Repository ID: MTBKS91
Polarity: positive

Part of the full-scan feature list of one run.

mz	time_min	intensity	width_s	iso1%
579.058	23.48	2.9e4	16	-
177.034	23.51	4.2e5	83	-
132.003	23.51	2.0e5	78	-
166.086	23.51	5.4e4	35	-
282.021	23.54	3.6e4	85	-
210.076	23.58	3.3e4	34	-
171.034	23.64	1.3e5	62	-
110.522	23.67	3.6e4	14	-
578.855	23.67	2.9e4	21	-
579.137	23.77	3.7e4	8	-
197.879	23.80	3.6e4	18	-
298.128	23.80	3.1e4	63	-
578.968	23.90	3.0e4	25	-
579.089	23.93	2.9e4	20	-
579.184	24.00	3.6e4	16	-
235.184	24.03	3.1e4	10	-
326.626	24.03	2.9e4	12	-
579.222	24.06	3.1e4	18	-
182.985	24.10	3.8e5	20	6
197.875	24.10	4.7e4	22	-
579.132	24.10	3.5e4	14	-
579.306	24.10	3.2e4	10	-
579.160	24.10	3.1e4	49	-
103.112	24.16	3.4e5	18	-
163.133	24.26	2.9e5	54	-
197.876	24.26	5.2e4	18	-
579.039	24.29	4.3e4	8	-
579.070	24.43	3.3e4	22	-
579.122	24.43	3.1e4	12	-
102.088	24.46	4.0e4	16	-
195.087	24.59	3.3e5	84	-
579.131	24.65	4.2e4	14	-
113.132	24.85	1.0e5	73	-
